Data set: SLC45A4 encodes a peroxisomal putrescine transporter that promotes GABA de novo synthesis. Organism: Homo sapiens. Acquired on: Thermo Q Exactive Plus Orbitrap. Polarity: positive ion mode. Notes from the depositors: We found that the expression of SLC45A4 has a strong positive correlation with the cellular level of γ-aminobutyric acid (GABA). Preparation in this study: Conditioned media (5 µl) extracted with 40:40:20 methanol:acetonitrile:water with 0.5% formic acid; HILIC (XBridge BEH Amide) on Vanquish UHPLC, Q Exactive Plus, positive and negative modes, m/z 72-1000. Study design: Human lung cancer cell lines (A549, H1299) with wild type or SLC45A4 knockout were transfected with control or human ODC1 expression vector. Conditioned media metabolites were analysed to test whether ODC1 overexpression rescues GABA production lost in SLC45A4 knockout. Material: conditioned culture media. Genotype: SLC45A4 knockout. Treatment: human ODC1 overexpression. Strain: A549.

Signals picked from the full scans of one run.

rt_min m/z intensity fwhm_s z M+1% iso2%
2.47 569.937 2.0e6 3 1 17 -
2.47 614.938 8.4e5 2 1 33 7
2.47 597.912 8.3e5 3 1 36 7
2.47 535.883 7.6e5 3 1 17 -
2.47 576.910 5.7e5 2 1 20 -
2.47 595.934 5.4e5 2 1 20 -
2.47 588.959 4.6e5 3 1 20 -
2.47 619.882 4.1e5 3 1 20 -
2.48 214.988 3.8e5 7 - - -
2.54 168.066 6.9e5 9 - - -
2.54 136.062 1.5e6 9 1 6 -
2.70 595.933 3.7e5 2 - - -
2.74 554.906 1.1e7 6 1 19 4
2.74 571.932 8.4e6 5 1 20 4
2.74 537.878 3.1e6 5 1 18 4
2.74 552.910 2.0e6 6 1 14 -
2.74 578.906 1.9e6 3 1 26 -
2.74 569.937 1.5e6 5 1 16 -
2.74 614.939 8.0e5 5 1 17 -
2.74 597.912 7.9e5 6 - - -
2.74 535.883 6.1e5 6 1 16 -
2.74 576.910 4.4e5 6 - - -
2.74 214.988 3.2e5 7 - - -
2.74 619.882 3.0e5 5 - - -
2.76 137.046 7.1e5 9 1 6 -
2.83 114.067 3.3e5 10 - - -
3.07 210.134 2.8e6 10 1 8 -
3.14 578.905 1.3e6 2 - - -
3.17 554.905 6.3e6 5 1 19 4
3.17 571.932 4.9e6 5 1 19 5
3.17 537.878 1.7e6 5 1 18 -
3.17 552.910 1.2e6 5 1 17 -
3.17 569.937 9.5e5 5 - - -
3.17 535.883 3.3e5 5 1 17 -
3.21 715.063 6.9e5 23 - - -
3.21 717.061 3.8e5 23 - - -
3.21 709.072 3.7e5 23 - - -
3.22 711.069 7.3e5 23 - - -
3.30 713.066 8.5e5 23 - - -
3.44 186.062 5.7e5 25 1 6 -
3.45 112.051 1.1e6 27 1 5 -
3.45 152.057 4.8e5 6 - - -
3.45 231.062 5.7e5 12 - - -
3.45 204.052 3.6e5 11 1 9 -
3.47 89.035 9.3e5 27 - - -
3.47 188.071 6.8e5 7 1 16 -
3.48 205.097 1.8e6 8 1 13 -
3.48 122.081 6.9e5 9 - - -
3.48 159.092 4.5e5 10 - - -
3.51 154.072 7.9e5 30 1 6 -
3.52 554.906 9.4e6 5 1 20 4
3.52 571.932 7.6e6 5 1 19 5
3.52 537.878 2.7e6 3 1 19 5
3.52 578.906 2.0e6 3 1 24 6
3.52 552.910 1.8e6 3 1 16 -
3.52 569.937 1.4e6 5 1 18 -
3.52 597.912 5.8e5 7 - - -
3.52 614.939 5.6e5 8 - - -
3.52 535.883 5.1e5 5 1 17 -
3.52 576.910 3.6e5 3 1 19 -
3.57 173.078 5.1e5 30 1 8 -
3.69 166.086 6.9e6 16 1 10 -
3.70 120.081 1.6e6 16 - - -
3.71 554.906 2.3e7 2 1 19 5
3.71 571.932 1.8e7 2 1 21 4
3.71 537.878 6.7e6 2 1 18 4
3.71 578.905 5.2e6 2 1 22 5
3.71 552.910 4.4e6 2 1 15 -
3.71 569.937 3.4e6 2 1 17 -
3.71 597.912 2.0e6 2 1 22 6
3.71 614.938 1.8e6 2 1 19 6
3.71 535.883 1.2e6 2 1 19 -
3.71 595.934 1.1e6 2 1 21 -
3.71 576.910 9.9e5 2 1 18 -
3.71 588.959 7.5e5 2 1 19 -
3.71 619.882 6.6e5 2 1 22 -
3.71 214.988 3.5e5 2 - - -
3.71 555.890 3.4e5 2 - - -
3.71 550.915 3.2e5 2 - - -
3.71 612.942 3.0e5 2 - - -
3.77 595.933 4.1e5 3 - - -
3.86 200.997 1.8e6 30 - - -
3.86 200.005 3.2e5 26 - - -
3.87 104.993 3.7e5 26 - - -
3.90 199.001 4.8e6 30 - - -
3.95 554.906 2.3e7 2 1 20 5
3.95 571.932 1.8e7 2 1 21 5
3.95 537.878 7.0e6 2 1 18 4
3.95 578.905 5.2e6 2 1 22 5
3.95 552.910 4.3e6 2 1 17 -
3.95 569.937 3.4e6 2 1 17 -
3.95 597.912 2.0e6 2 1 18 4
3.95 614.938 1.8e6 2 1 22 6
3.95 535.883 1.3e6 2 1 17 -
3.95 595.934 1.1e6 2 1 19 -
3.95 576.910 1.0e6 2 1 18 -
3.95 588.959 7.0e5 2 1 23 -
3.95 619.882 4.7e5 2 1 24 -
3.95 555.890 3.5e5 2 1 23 -
3.95 214.988 3.0e5 4 - - -
3.98 540.890 1.3e6 5 1 17 5
3.98 557.916 1.0e6 5 - - -
3.98 419.275 8.1e5 7 1 23 -
3.98 600.922 4.6e5 6 1 15 -
3.98 564.890 3.6e5 5 1 16 -
3.98 523.862 3.0e5 3 - - -
4.01 132.102 1.9e7 15 1 7 -
4.01 86.097 3.0e6 15 1 6 -
4.13 88.051 9.9e6 9 1 2 -
4.16 540.890 1.4e6 3 1 17 5
4.16 557.916 1.1e6 3 - - -
4.16 614.938 6.7e5 3 1 20 -
4.16 600.922 5.7e5 3 - - -
4.16 564.890 3.7e5 3 1 20 -
4.16 523.862 3.4e5 3 - - -
4.18 583.896 5.9e5 3 - - -
4.21 105.111 4.2e6 6 1 2 -
4.21 383.204 2.9e6 32 - - -
4.22 104.107 7.7e7 6 1 0 -
4.22 299.110 3.4e5 29 - - -
4.28 365.136 4.6e5 29 - - -
4.28 261.110 4.1e5 25 - - -
4.32 384.207 5.7e5 31 - - -
4.40 75.056 7.9e5 60 - - -
4.46 492.317 3.5e5 14 1 31 -
4.50 114.103 3.2e5 29 - - -
4.53 86.097 5.9e6 17 1 6 -
4.53 132.102 2.4e7 17 1 7 -
4.55 361.222 1.8e6 13 1 21 3
4.55 118.123 4.3e5 123 - - -
4.56 378.249 2.6e6 14 1 21 3
4.56 332.149 3.7e5 33 - - -
4.56 270.155 5.7e5 6 1 10 -
4.56 149.060 3.1e5 37 - - -
4.57 253.128 3.0e5 6 - - -
4.60 335.106 1.5e7 7 1 17 5
4.60 357.088 4.1e5 7 1 16 -
4.64 554.905 2.9e6 9 1 17 4
4.64 571.932 2.2e6 7 1 19 5
4.64 537.878 8.0e5 9 1 15 -
4.64 578.905 6.1e5 9 1 21 -
4.64 552.910 5.1e5 9 1 16 -
4.64 569.937 3.8e5 7 - - -
4.69 365.136 3.4e5 11 1 19 -
4.72 209.102 3.5e5 12 - - -
4.74 150.058 4.5e6 17 - - -
4.74 133.032 5.9e5 17 - - -
4.74 231.084 5.6e5 8 1 9 -
4.78 353.117 3.0e6 11 1 17 4
4.78 375.098 5.4e5 8 1 18 -
4.78 419.275 5.7e5 19 1 22 -
4.97 137.071 7.3e6 8 1 8 -
4.99 552.910 6.5e5 4 1 17 -
4.99 597.912 3.3e5 4 - - -
5.05 554.905 3.6e6 3 1 19 4
5.05 571.932 2.4e6 2 1 19 -
5.05 537.878 1.0e6 3 1 18 4
5.05 578.905 8.4e5 2 1 24 6
5.05 569.937 4.4e5 2 1 20 -
5.05 597.912 3.4e5 2 1 21 -
5.06 104.107 8.9e6 9 1 6 -
5.07 139.050 3.4e5 9 - - -
5.13 187.058 3.8e5 6 1 8 -
5.17 182.081 3.3e6 16 1 10 -
5.17 136.076 3.4e5 18 1 9 -
5.17 165.055 3.4e5 16 1 10 -
5.27 181.994 4.7e5 99 - - -
5.30 388.254 3.3e5 18 - - -
5.32 137.071 4.9e6 5 1 8 -
5.32 217.105 4.5e5 25 - - -
5.44 173.078 5.3e5 28 - - -
5.44 104.993 4.4e5 27 - - -
5.44 181.028 3.0e6 46 - - -
5.46 222.055 3.1e5 45 - - -
5.48 165.051 8.9e5 45 - - -
5.48 140.002 6.3e5 46 - - -
5.48 137.156 3.3e5 14 - - -
5.48 241.050 4.2e5 43 1 10 -
5.49 118.086 1.1e7 43 1 6 -
5.49 200.023 5.6e5 45 - - -
5.49 89.035 3.5e5 72 - - -
5.50 72.081 4.0e5 14 - - -
5.55 157.134 3.3e6 170 - - -
5.58 158.137 3.0e5 47 - - -
5.60 122.081 4.6e6 7 1 5 -
5.60 106.087 6.4e5 10 - - -
5.63 164.113 2.1e6 7 - - -
5.66 116.071 1.4e7 17 1 6 -
5.67 176.139 9.2e5 36 - - -
5.70 265.112 5.1e6 9 1 12 5
5.70 122.071 6.1e5 10 1 7 -
5.71 205.962 3.4e5 6 - - -
5.74 203.223 2.6e6 27 - - -
5.74 94.930 1.9e6 9 - - -
5.74 120.966 7.7e5 11 - - -
5.74 136.940 7.4e6 8 1 2 15
5.74 189.052 8.6e5 12 1 7 -
5.74 234.917 8.4e5 6 1 4 22
5.74 160.901 7.0e5 10 - - -
5.74 218.943 5.3e5 8 - - -
5.75 233.079 1.1e6 12 1 8 7
5.75 156.042 7.1e5 10 - - -
5.75 277.105 4.6e5 13 1 11 -
5.75 122.925 3.0e5 7 - - -
5.75 176.875 1.6e6 8 - - -
5.75 399.178 1.5e6 15 1 20 -
5.75 178.873 3.4e5 8 - - -
5.77 79.990 4.6e5 14 - - -
5.82 219.027 3.3e5 8 - - -
5.86 146.165 5.5e5 27 - - -
5.86 315.018 2.1e6 4 1 8 15
5.86 274.038 5.0e5 7 - - -
5.87 299.044 1.1e6 7 1 10 11
5.87 224.018 6.6e5 7 - - -
5.91 277.062 7.3e7 7 1 8 11
5.91 240.109 4.8e6 8 - - -
5.91 241.102 2.5e6 9 1 9 -
5.91 194.118 3.1e5 50 - - -
5.93 753.257 3.1e5 5 1 30 26
5.93 239.106 5.7e7 9 - - -
5.93 297.159 7.5e6 8 1 9 8
5.93 298.154 5.9e6 8 1 10 4
5.93 477.205 3.1e6 5 1 19 8
5.93 515.161 2.7e6 5 1 19 15
5.93 571.932 2.4e6 17 1 19 5
5.93 554.905 1.9e6 17 - - -
5.93 499.187 1.7e6 5 1 17 7
5.93 326.149 6.9e5 7 - - -
5.93 354.169 6.5e5 5 1 15 -
5.93 537.878 4.6e5 17 - - -
5.93 569.937 4.5e5 12 - - -
5.93 737.285 4.1e5 4 1 36 -
5.93 241.110 4.0e5 8 - - -
5.93 552.910 4.0e5 17 1 18 -
5.93 131.118 3.0e5 10 - - -
5.94 283.143 3.9e5 7 - - -
5.94 247.167 6.7e5 64 - - -
5.94 175.001 5.1e5 41 - - -
5.95 302.114 9.1e5 7 1 11 -
5.95 115.087 5.0e5 115 - - -
5.95 419.275 5.0e5 11 1 27 -
5.95 261.088 2.1e7 7 1 9 4
5.95 199.001 4.0e6 46 1 7 37
5.95 533.124 4.5e5 5 1 21 -
5.95 555.908 3.8e5 17 - - -
6.02 208.044 8.0e5 5 1 6 -
6.03 283.070 9.9e5 6 1 8 -
6.03 203.053 6.8e5 4 1 7 -
6.05 144.927 3.4e5 4 - - -
6.06 120.966 4.6e5 4 - - -
6.06 619.882 3.4e5 4 - - -
6.06 168.946 7.8e5 3 - - -
6.06 177.135 3.4e5 4 - - -
6.06 219.110 3.1e5 22 - - -
6.07 234.918 7.3e5 3 - - -
6.07 299.110 4.3e5 4 1 13 -
6.07 296.918 3.0e5 3 - - -
6.07 362.957 5.8e5 9 - - -
6.08 383.204 3.6e6 4 1 19 3
6.08 262.981 8.6e5 24 - - -
6.08 344.984 8.5e5 19 - - -
6.08 202.969 8.4e5 5 - - -
6.08 280.954 7.0e5 5 1 10 44
6.08 156.042 3.0e5 3 - - -
6.08 140.068 3.9e6 6 1 7 -
6.08 284.972 9.1e5 7 - - -
6.08 106.997 7.2e5 2 - - -
6.08 105.026 5.8e5 2 - - -
6.08 426.987 5.7e5 18 1 16 -
6.08 285.056 3.9e5 5 - - -
6.09 104.959 6.3e5 2 - - -
6.09 225.034 5.5e5 6 - - -
6.10 366.975 4.9e5 9 - - -
6.11 105.043 2.0e6 4 - - -
6.11 104.958 8.4e5 2 - - -
6.11 186.915 5.5e5 4 - - -
6.12 268.860 4.3e5 4 - - -
6.12 868.957 4.2e5 10 - - -
6.12 244.954 3.2e5 9 - - -
6.13 531.961 5.3e5 8 - - -
6.13 497.967 2.4e6 10 - - -
6.13 337.989 5.4e5 10 - - -
6.14 105.043 2.0e6 2 - - -
6.14 297.989 5.7e5 14 - - -
6.14 568.977 4.1e5 4 - - -
6.15 762.020 1.2e6 7 - - -
6.15 472.997 8.0e5 12 - - -
6.15 826.480 3.5e5 5 - - -
6.15 551.451 3.3e5 7 - - -
6.15 765.989 3.2e5 7 - - -
6.15 680.017 2.1e6 8 - - -
6.15 664.998 1.8e6 8 - - -
6.15 743.976 1.2e6 8 1 19 -
6.15 147.022 1.1e6 14 - - -
6.15 227.991 8.8e5 15 - - -
6.15 519.981 8.3e5 8 - - -
6.15 212.972 7.2e5 16 - - -
6.15 796.959 7.1e5 8 2 54 -
6.15 568.993 4.4e5 6 - - -
6.15 744.478 4.4e5 7 2 52 -
6.15 683.986 4.2e5 5 - - -
6.15 907.981 4.2e5 6 - - -
6.15 490.960 3.5e5 9 - - -
6.15 521.928 3.4e5 10 - - -
6.16 90.977 4.4e6 14 - - -
6.16 731.995 1.3e6 7 1 20 -
6.16 390.994 6.8e5 13 - - -
6.16 837.959 5.7e5 8 - - -
6.16 770.963 4.8e5 10 - - -
6.16 813.999 4.8e5 6 - - -
6.16 502.972 4.7e5 10 - - -
6.16 919.962 3.9e5 7 - - -
6.16 852.965 3.7e5 8 - - -
6.16 104.993 2.6e8 14 - - -
6.16 186.995 2.3e8 13 1 5 1
6.16 268.998 2.3e8 12 1 7 1
6.16 351.001 9.9e7 11 1 9 2
6.16 433.004 6.4e7 10 1 11 3
6.16 515.008 3.9e7 9 1 13 3
6.16 254.983 1.8e7 12 - - -
6.16 620.972 8.2e6 10 - - -
6.16 336.986 6.2e6 11 - - -
6.16 456.966 6.1e6 13 - - -
6.16 172.980 5.9e6 13 - - -
6.16 761.016 5.8e6 8 - - -
6.16 418.989 5.1e6 10 1 10 3
6.16 500.992 3.6e6 9 - - -
6.16 608.991 3.4e6 7 1 9 -
6.16 582.995 2.4e6 8 1 16 -
6.16 661.973 1.8e6 8 1 15 -
6.16 228.022 1.5e6 12 - - -
6.16 690.994 1.5e6 7 - - -
6.16 527.490 1.4e6 8 - - -
6.16 83.061 1.3e6 3 1 8 -
6.16 106.997 1.2e6 6 - - -
6.16 591.951 1.2e6 10 - - -
6.16 560.982 9.2e5 7 - - -
6.16 755.957 9.2e5 9 - - -
6.16 598.990 9.1e5 12 1 18 -
6.16 580.471 7.1e5 9 - - -
6.16 601.983 7.0e5 7 - - -
6.16 278.944 6.8e5 14 - - -
6.16 688.959 6.0e5 9 1 19 -
6.16 638.012 5.8e5 6 - - -
6.16 720.015 5.6e5 3 - - -
6.16 613.964 4.3e5 8 - - -
6.16 756.458 3.9e5 8 - - -
6.16 680.992 3.6e5 10 - - -
6.16 724.987 3.5e5 7 - - -
6.16 763.022 3.3e5 7 - - -
6.16 773.497 3.3e5 5 2 51 -
6.16 777.969 3.1e5 7 2 52 -
6.17 597.010 2.1e7 9 1 16 4
6.17 292.959 2.0e7 14 1 6 -
6.17 679.013 1.1e7 8 - - -
6.17 538.969 1.1e7 11 1 12 -
6.17 526.988 5.7e6 8 1 5 -
6.17 567.990 4.8e6 8 - - -
6.17 516.987 4.5e6 12 1 13 -
6.17 784.977 3.9e6 9 1 21 3
6.17 843.019 2.8e6 7 1 30 -
6.17 579.970 2.7e6 9 - - -
6.17 649.992 2.0e6 7 1 13 -
6.17 925.022 1.6e6 7 1 24 11
6.17 568.491 1.4e6 8 - - -
6.17 948.984 1.3e6 7 - - -
6.17 434.984 1.2e6 13 - - -
6.17 673.954 1.0e6 10 - - -
6.17 485.987 1.0e6 7 - - -
6.17 747.000 9.8e5 8 - - -
6.17 609.492 9.4e5 8 - - -
6.17 825.979 8.0e5 6 - - -
6.17 772.997 7.8e5 6 1 21 -
6.17 650.494 6.8e5 6 2 40 -
6.17 662.475 6.6e5 7 2 42 -
6.17 527.975 6.1e5 7 - - -
6.17 642.985 6.0e5 7 - - -
6.17 681.018 5.2e5 8 - - -
6.17 654.966 4.4e5 7 - - -
6.17 633.453 3.8e5 6 - - -
6.17 736.968 3.7e5 8 - - -
6.17 855.000 3.6e5 5 2 57 -
6.17 622.977 3.2e5 9 - - -
6.17 666.001 3.1e5 8 - - -
6.17 539.470 7.9e5 9 - - -
6.17 829.003 6.3e5 8 - - -
6.17 240.967 5.1e5 12 - - -
6.17 498.469 5.0e5 10 - - -
6.17 950.961 4.7e5 10 - - -
6.17 129.957 3.5e5 18 - - -
6.17 867.481 3.3e5 7 2 164 -
6.18 806.990 3.0e5 7 - - -
6.18 911.007 4.1e5 7 - - -
6.19 457.969 7.3e5 12 - - -
6.19 144.985 5.7e5 8 - - -
6.19 691.496 5.6e5 7 2 42 -
6.19 578.961 3.6e5 13 - - -
6.19 748.948 3.1e5 9 - - -
6.19 931.942 3.1e5 6 2 60 -
6.19 146.019 2.0e7 14 - - -
